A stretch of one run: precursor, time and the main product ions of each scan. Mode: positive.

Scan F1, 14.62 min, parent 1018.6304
(104.106 2%), (181.143 2%), (375.154 5%), (413.958 3%), (431.219 5%), (531.254 100%), (532.257 86%), (692.244 5%), (947.265 2%)

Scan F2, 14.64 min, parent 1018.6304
(311.250 3%), (413.078 3%), (531.310 100%), (532.291 85%), (639.357 3%), (648.270 3%), (663.759 4%), (692.461 16%), (703.085 6%), (720.261 6%),
(734.459 3%), (774.297 4%), (831.091 3%), (870.891 3%), (898.855 3%), (899.606 4%), (939.810 7%), (958.130 5%), (963.280 3%), (973.962 4%),
(975.977 3%), (993.493 6%)

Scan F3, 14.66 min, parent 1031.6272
(133.085 14%), (167.002 6%), (375.147 14%), (393.664 5%), (427.474 6%), (465.972 6%), (486.719 7%), (531.255 14%), (545.953 6%), (593.443 5%),
(618.811 6%), (642.540 6%), (656.157 5%), (754.713 6%), (791.460 6%), (863.308 7%), (919.366 33%), (920.375 12%), (973.708 6%), (975.429 100%),
(976.428 43%), (1014.576 6%)

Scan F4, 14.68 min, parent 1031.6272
(531.309 6%), (543.330 4%), (544.392 4%), (545.355 6%), (691.316 7%), (734.161 3%), (777.216 10%), (896.665 5%), (910.557 4%), (918.383 6%),
(919.399 6%), (926.526 5%), (933.315 4%), (957.646 3%), (973.814 13%), (974.582 47%), (975.521 100%), (976.672 27%), (992.637 5%), (1013.771 80%),
(1014.774 50%), (1015.385 5%)

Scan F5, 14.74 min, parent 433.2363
(318.922 3%), (321.003 16%), (322.830 13%), (376.128 27%), (377.168 100%)

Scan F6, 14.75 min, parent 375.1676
(263.043 47%), (319.105 100%), (375.167 58%)

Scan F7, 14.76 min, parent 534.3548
(195.000 6%), (320.107 2%), (340.294 2%), (375.168 15%), (376.171 78%), (377.173 93%), (431.232 4%), (432.232 47%), (433.235 100%), (454.192 3%),
(474.861 3%), (488.292 6%), (489.297 42%), (534.353 9%)

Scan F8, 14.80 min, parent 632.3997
(146.125 34%), (218.212 4%), (331.381 4%), (353.132 4%), (428.424 4%), (458.485 4%), (511.378 5%), (527.496 6%), (532.227 7%), (534.261 4%),
(543.462 9%), (547.285 27%), (552.347 4%), (561.434 6%), (572.406 23%), (576.226 8%), (586.147 4%), (589.348 9%), (601.434 5%), (614.441 100%),
(615.492 46%), (617.239 4%)

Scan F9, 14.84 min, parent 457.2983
(146.988 6%), (156.168 4%), (200.217 6%), (209.025 4%), (249.006 9%), (259.175 4%), (295.203 7%), (299.256 15%), (335.297 6%), (337.064 22%),
(353.374 5%), (357.825 3%), (359.392 10%), (365.354 7%), (372.259 10%), (397.378 3%), (399.286 100%), (414.274 4%), (425.308 6%), (439.285 28%),
(440.392 15%), (448.305 7%)

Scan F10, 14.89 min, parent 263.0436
(117.128 2%), (123.159 4%), (149.175 6%), (161.121 5%), (163.159 5%), (165.134 5%), (185.020 3%), (193.225 3%), (203.076 4%), (205.085 13%),
(206.933 3%), (217.269 4%), (219.088 3%), (235.179 3%), (245.189 100%)

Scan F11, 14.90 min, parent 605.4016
(93.068 9%), (95.084 100%), (97.100 59%), (107.084 10%), (109.100 62%), (111.115 46%), (121.100 40%), (123.115 31%), (135.115 39%), (137.131 22%),
(149.130 24%), (163.146 16%), (214.264 6%), (247.238 26%), (249.256 8%), (265.249 72%), (267.265 33%), (289.247 9%), (375.150 9%), (519.487 7%),
(549.159 8%), (563.221 13%)

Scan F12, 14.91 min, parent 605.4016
(247.270 4%), (265.257 10%), (363.315 8%), (509.332 4%), (545.097 8%), (546.328 15%), (547.344 100%), (549.257 3%), (562.263 4%), (587.344 11%),
(588.502 8%)

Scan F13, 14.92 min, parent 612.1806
(149.043 25%), (205.043 7%), (215.141 12%), (221.081 16%), (223.049 66%), (223.078 13%), (239.096 7%), (266.996 7%), (271.201 13%), (279.111 100%),
(281.047 9%), (283.048 9%), (285.006 32%), (286.006 8%), (287.002 20%), (299.054 10%), (355.060 11%), (356.065 7%), (357.063 24%), (375.150 10%),
(402.977 8%), (539.092 11%)

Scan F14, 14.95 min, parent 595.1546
(215.150 3%), (223.079 3%), (243.114 6%), (271.233 11%), (279.072 13%), (335.266 36%), (389.087 10%), (407.015 6%), (449.286 5%), (463.364 3%),
(483.077 17%), (502.367 5%), (509.201 8%), (510.261 3%), (535.306 3%), (539.203 100%), (540.292 6%), (565.266 32%), (566.162 13%), (576.406 5%),
(577.244 11%), (578.276 5%)

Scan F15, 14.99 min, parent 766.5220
(117.090 5%), (121.063 16%), (131.069 9%), (133.084 100%), (135.079 3%), (147.079 14%), (149.094 7%), (163.109 4%), (165.089 15%), (175.094 4%),
(177.110 21%), (184.071 3%), (191.104 4%), (193.119 3%), (209.114 5%), (221.135 2%), (247.202 49%), (273.217 6%), (289.249 2%), (291.228 68%),
(335.252 3%), (668.464 4%)

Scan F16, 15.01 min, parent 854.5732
(117.090 3%), (121.063 18%), (131.069 11%), (133.084 100%), (135.079 4%), (147.078 17%), (149.094 9%), (163.109 7%), (165.089 13%), (173.094 2%),
(175.094 6%), (177.110 19%), (184.071 3%), (191.104 4%), (193.121 4%), (209.114 4%), (247.202 61%), (273.217 11%), (289.248 6%), (291.228 66%),
(669.459 4%), (767.439 4%)

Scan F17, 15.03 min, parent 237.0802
(116.967 88%), (134.977 11%), (152.987 3%), (195.033 100%), (237.081 6%)

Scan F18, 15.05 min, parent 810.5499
(91.053 6%), (95.085 3%), (97.100 5%), (117.089 7%), (120.964 22%), (121.063 36%), (131.068 11%), (133.084 96%), (135.079 10%), (147.078 32%),
(149.094 17%), (163.110 10%), (165.089 16%), (173.094 4%), (177.110 10%), (184.073 4%), (207.995 64%), (217.227 3%), (247.202 100%), (273.215 4%),
(291.227 45%), (603.528 7%)

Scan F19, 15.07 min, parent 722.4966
(117.090 3%), (121.063 18%), (131.068 9%), (133.084 100%), (135.079 3%), (147.078 16%), (149.094 7%), (163.109 5%), (165.089 16%), (167.104 3%),
(175.094 6%), (177.110 21%), (184.071 11%), (191.103 5%), (193.119 3%), (209.114 7%), (247.202 56%), (273.218 7%), (289.248 3%), (291.228 70%),
(335.255 2%)

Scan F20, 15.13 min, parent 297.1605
(91.053 100%), (105.069 4%), (115.053 2%), (117.068 3%), (129.068 13%), (141.068 3%), (167.083 11%), (181.099 23%), (193.099 39%), (205.098 52%),
(219.114 33%), (297.160 7%)

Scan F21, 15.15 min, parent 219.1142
(91.052 59%), (135.006 4%), (141.066 100%), (142.993 6%), (145.116 27%), (146.984 3%), (149.187 4%), (156.110 3%), (158.986 5%), (171.073 2%),
(177.023 15%), (178.038 38%), (191.162 9%), (202.156 5%)

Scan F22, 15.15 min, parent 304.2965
(91.053 19%), (212.234 26%), (304.296 100%)

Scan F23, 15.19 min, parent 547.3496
(208.040 5%), (309.182 4%), (426.519 6%), (427.235 5%), (441.371 9%), (459.376 4%), (462.089 12%), (463.175 4%), (465.168 4%), (471.379 5%),
(475.866 4%), (486.696 9%), (487.349 87%), (488.196 9%), (489.422 10%), (499.027 4%), (502.790 4%), (503.486 13%), (511.284 7%), (529.276 58%),
(530.430 100%), (538.695 10%)

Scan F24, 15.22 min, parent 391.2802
(113.056 32%), (148.946 78%), (166.907 16%), (195.112 8%), (261.072 25%), (269.191 5%), (279.088 100%), (359.127 2%), (373.274 7%)

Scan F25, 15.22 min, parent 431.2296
(98.983 100%), (208.950 33%), (210.947 18%), (318.918 3%), (319.105 10%), (320.915 6%), (361.018 2%), (375.166 30%), (413.071 2%)

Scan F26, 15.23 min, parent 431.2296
(208.853 6%), (210.952 2%), (318.895 31%), (320.897 64%), (342.936 2%), (375.156 100%), (413.120 3%)

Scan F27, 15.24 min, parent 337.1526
(181.146 8%), (182.058 2%), (196.105 3%), (211.014 6%), (219.210 3%), (233.181 4%), (241.074 4%), (249.168 8%), (259.224 4%), (261.291 9%),
(273.144 2%), (277.091 7%), (279.145 2%), (291.340 7%), (292.903 9%), (295.185 3%), (295.972 3%), (301.257 22%), (309.119 12%), (319.261 100%),
(320.094 8%)

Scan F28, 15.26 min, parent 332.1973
(119.093 4%), (136.010 5%), (138.980 5%), (183.005 4%), (192.024 5%), (203.184 13%), (211.050 5%), (219.064 10%), (228.098 4%), (233.276 7%),
(246.876 8%), (248.299 4%), (254.048 8%), (262.073 7%), (272.238 19%), (274.964 4%), (276.183 9%), (290.296 100%), (297.190 6%), (300.171 26%),
(314.195 94%), (315.147 56%)

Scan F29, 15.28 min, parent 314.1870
(185.173 2%), (193.135 2%), (205.112 4%), (206.075 5%), (210.220 3%), (216.166 3%), (217.191 2%), (218.214 5%), (219.101 47%), (254.107 7%),
(255.201 3%), (256.102 6%), (258.267 3%), (279.157 2%), (286.218 4%), (297.166 100%), (298.109 7%)

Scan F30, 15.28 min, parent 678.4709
(117.089 2%), (121.063 19%), (131.068 6%), (133.084 100%), (147.078 12%), (149.094 5%), (163.109 4%), (165.089 20%), (167.104 2%), (175.095 4%),
(177.110 22%), (184.070 3%), (191.104 4%), (193.120 3%), (209.114 9%), (211.129 2%), (221.136 4%), (247.202 47%), (273.217 7%), (289.249 4%),
(291.228 72%), (335.254 4%)

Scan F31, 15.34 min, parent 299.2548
(117.100 4%), (159.052 2%), (179.080 7%), (182.146 6%), (183.092 16%), (187.007 3%), (199.063 30%), (206.111 8%), (206.982 2%), (211.177 2%),
(219.109 11%), (220.086 58%), (221.056 100%), (239.160 9%), (255.132 5%), (256.927 3%), (263.115 5%), (264.180 3%), (267.313 3%), (281.225 30%),
(282.199 23%), (287.145 4%)

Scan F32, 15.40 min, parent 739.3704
(195.129 4%), (253.082 8%), (424.040 4%), (426.438 3%), (441.374 3%), (473.888 4%), (517.935 3%), (545.390 100%), (546.476 3%), (618.180 3%),
(641.420 4%), (655.067 6%), (656.963 3%), (666.992 3%), (670.055 3%), (679.285 13%), (681.402 9%), (703.403 5%), (716.692 4%), (721.276 12%),
(722.187 4%), (730.677 6%)

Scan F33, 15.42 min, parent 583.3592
(337.199 11%), (341.078 19%), (443.357 29%), (444.535 14%), (445.456 26%), (497.280 16%), (498.307 14%), (499.262 12%), (501.282 12%), (523.325 25%),
(524.178 18%), (525.289 100%), (527.372 18%), (539.678 18%), (547.027 36%), (554.647 11%), (565.236 96%), (566.177 50%), (572.210 15%), (574.764 35%),
(575.892 13%), (583.352 25%)

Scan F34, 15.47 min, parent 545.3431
(155.137 7%), (215.108 20%), (255.159 15%), (300.371 7%), (310.109 8%), (356.277 6%), (363.093 11%), (398.354 12%), (406.461 10%), (427.677 7%),
(443.137 13%), (483.203 14%), (485.388 22%), (487.260 14%), (494.333 16%), (496.128 13%), (498.802 23%), (500.746 10%), (509.296 5%), (526.135 53%),
(527.324 100%), (528.485 49%)

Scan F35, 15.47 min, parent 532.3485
(319.105 5%), (375.167 100%), (431.229 83%), (487.290 30%), (532.346 5%)

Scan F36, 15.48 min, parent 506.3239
(101.888 5%), (111.040 6%), (127.095 6%), (155.008 9%), (184.071 24%), (207.975 5%), (211.173 7%), (216.007 5%), (220.177 8%), (265.246 8%),
(281.793 6%), (361.106 7%), (375.150 7%), (376.170 45%), (377.173 59%), (406.662 5%), (410.987 6%), (432.232 34%), (433.235 100%), (489.295 55%),
(495.067 6%)

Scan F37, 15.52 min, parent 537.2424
(281.040 13%), (282.125 10%), (291.213 3%), (299.266 4%), (310.220 3%), (313.252 47%), (351.387 3%), (365.234 15%), (430.706 5%), (439.462 4%),
(451.940 3%), (477.187 11%), (477.890 3%), (479.218 19%), (491.276 8%), (492.316 4%), (501.436 7%), (504.214 38%), (519.266 49%), (520.230 100%),
(527.878 11%), (528.499 22%)

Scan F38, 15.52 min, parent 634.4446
(95.085 2%), (121.063 21%), (131.069 8%), (133.084 100%), (135.079 3%), (147.079 12%), (149.094 5%), (163.110 4%), (165.089 23%), (167.105 3%),
(175.094 4%), (177.110 21%), (191.104 5%), (193.118 3%), (209.115 10%), (211.131 3%), (221.135 3%), (247.202 46%), (273.217 5%), (289.248 3%),
(291.228 76%), (335.253 4%)

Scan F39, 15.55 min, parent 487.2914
(319.105 20%), (375.167 100%), (431.229 14%)

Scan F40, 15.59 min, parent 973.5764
(319.104 12%), (375.167 100%), (431.228 41%), (487.289 4%)

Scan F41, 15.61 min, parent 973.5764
(263.119 5%), (319.156 10%), (375.232 59%), (375.989 2%), (431.234 46%), (487.280 100%), (887.991 3%), (955.670 6%)

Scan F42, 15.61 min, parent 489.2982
(184.071 4%), (249.084 2%), (264.046 3%), (319.104 6%), (320.108 21%), (321.111 22%), (375.166 10%), (376.171 68%), (377.173 100%), (400.980 3%),
(432.229 3%), (433.235 12%)

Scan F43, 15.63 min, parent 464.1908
(111.019 65%), (117.009 35%), (118.012 7%), (147.019 35%), (163.049 33%), (164.053 15%), (171.135 13%), (175.014 7%), (179.045 13%), (193.060 34%),
(194.063 17%), (211.070 13%), (227.021 14%), (257.030 100%), (258.034 50%), (275.004 26%), (276.007 12%), (324.175 14%), (352.039 12%), (354.186 22%),
(408.100 44%), (464.198 43%)

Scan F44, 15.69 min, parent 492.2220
(161.034 14%), (179.044 4%), (259.010 4%), (335.040 21%), (391.102 100%), (447.164 97%)

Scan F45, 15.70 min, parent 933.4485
(137.839 4%), (154.201 3%), (161.034 39%), (179.044 10%), (249.168 3%), (259.010 17%), (319.105 7%), (335.040 33%), (369.175 4%), (375.167 92%),
(391.101 100%), (429.201 4%), (431.229 31%), (447.163 73%), (487.288 5%), (490.599 3%), (531.243 5%), (543.165 4%), (636.423 4%), (784.113 4%),
(826.189 3%), (858.184 4%)

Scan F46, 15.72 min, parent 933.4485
(335.165 4%), (375.098 14%), (391.160 20%), (430.790 3%), (431.422 14%), (447.161 100%), (487.241 38%), (914.445 2%)

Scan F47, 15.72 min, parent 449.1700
(117.008 6%), (147.019 11%), (147.115 19%), (148.118 11%), (149.035 5%), (149.122 4%), (161.034 100%), (162.037 54%), (163.013 5%), (163.039 34%),
(179.044 29%), (180.048 15%), (181.049 13%), (259.010 34%), (260.013 32%), (261.014 49%), (335.037 6%), (336.043 18%), (337.045 31%), (392.107 4%),
(393.107 19%), (449.170 27%)

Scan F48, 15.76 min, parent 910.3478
(283.172 25%), (341.332 27%), (548.118 43%), (650.635 39%), (661.831 21%), (672.385 24%), (724.430 52%), (725.731 67%), (729.419 20%), (741.922 20%),
(771.416 23%), (782.792 26%), (800.405 24%), (801.797 22%), (809.790 28%), (823.434 100%), (824.990 51%), (826.108 25%), (838.658 24%), (864.300 62%),
(891.850 26%), (892.716 57%)

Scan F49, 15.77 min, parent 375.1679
(263.043 46%), (319.105 100%), (375.167 55%)

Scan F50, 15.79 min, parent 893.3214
(335.037 3%), (391.135 20%), (447.151 100%), (461.224 5%), (531.343 10%), (657.134 3%), (707.858 2%), (819.887 3%), (833.572 2%), (848.963 2%),
(861.644 3%), (871.100 3%), (875.697 10%), (876.804 3%)

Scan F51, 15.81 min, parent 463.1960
(99.109 3%), (100.033 3%), (111.019 21%), (117.008 8%), (147.018 12%), (163.050 13%), (179.044 7%), (190.983 3%), (193.059 13%), (211.071 9%),
(227.020 9%), (257.031 100%), (267.109 3%), (275.003 4%), (323.173 6%), (351.032 4%), (353.182 11%), (391.096 5%), (397.682 2%), (399.937 3%),
(407.097 33%), (463.196 71%)

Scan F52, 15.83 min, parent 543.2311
(297.142 12%), (369.025 6%), (431.361 9%), (433.522 5%), (447.255 7%), (469.442 6%), (479.302 5%), (482.655 19%), (483.320 21%), (484.247 19%),
(485.126 9%), (487.110 14%), (496.764 15%), (500.499 6%), (511.245 18%), (521.543 16%), (524.517 11%), (525.599 100%), (526.554 16%), (527.281 41%),
(531.385 9%), (541.346 12%)

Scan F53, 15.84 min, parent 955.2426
(240.965 2%), (453.022 6%), (469.145 6%), (493.054 27%), (509.085 100%), (509.271 20%), (527.094 29%), (955.242 4%)

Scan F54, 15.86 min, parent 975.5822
(319.104 15%), (320.109 10%), (321.112 3%), (375.167 93%), (376.171 100%), (377.173 37%), (431.228 34%), (432.232 43%), (433.235 20%), (487.290 4%),
(488.294 6%), (489.295 4%)

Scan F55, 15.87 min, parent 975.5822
(263.011 5%), (263.988 3%), (319.109 10%), (320.139 10%), (375.185 49%), (376.182 51%), (377.169 18%), (431.277 35%), (432.252 49%), (433.270 22%),
(487.324 60%), (488.358 100%), (489.311 51%)

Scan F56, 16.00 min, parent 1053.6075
(551.169 64%), (579.414 10%), (584.424 20%), (585.368 37%), (696.170 21%), (941.600 12%), (996.717 41%), (997.826 100%), (1016.149 60%), (1017.469 23%),
(1039.555 12%)

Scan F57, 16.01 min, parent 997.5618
(93.876 2%), (191.781 3%), (383.668 3%), (427.931 3%), (495.066 3%), (509.271 56%), (510.274 100%), (511.081 7%), (511.278 58%), (550.219 5%),
(551.210 37%), (567.715 3%), (569.221 17%), (598.490 3%), (669.128 3%), (745.782 3%), (832.935 3%), (848.268 2%), (937.487 3%), (942.311 2%),
(959.502 3%), (983.908 3%)

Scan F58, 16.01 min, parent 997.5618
(494.224 2%), (509.264 65%), (510.298 100%), (511.267 61%), (549.317 10%), (551.277 31%), (552.325 5%), (570.454 4%), (874.307 2%), (884.579 2%),
(885.436 4%), (940.666 56%), (941.666 61%), (942.636 15%), (959.531 2%), (965.028 6%), (988.137 3%)

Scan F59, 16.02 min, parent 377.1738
(263.044 5%), (264.047 24%), (265.049 29%), (319.103 3%), (320.108 35%), (321.111 100%), (377.173 75%)

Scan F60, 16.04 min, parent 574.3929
(236.062 10%), (248.151 8%), (279.169 18%), (291.254 16%), (323.328 10%), (380.271 14%), (385.121 7%), (389.337 39%), (429.350 10%), (431.361 8%),
(442.251 11%), (448.273 30%), (485.366 9%), (487.436 100%), (512.280 13%), (519.118 11%), (528.525 12%), (530.546 7%), (547.179 18%), (556.877 21%),
(557.559 9%), (565.526 24%)

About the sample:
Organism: Homo sapiens
Mass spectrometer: LTQ Orbitrap Velos
Method: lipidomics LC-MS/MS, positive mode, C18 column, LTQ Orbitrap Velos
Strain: Calu-3
Extract: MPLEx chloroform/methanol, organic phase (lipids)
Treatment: pandemic H1N1 influenza virus (Cal04)
Time: 7 h
Material: cultured lung cells, lipid extract
Data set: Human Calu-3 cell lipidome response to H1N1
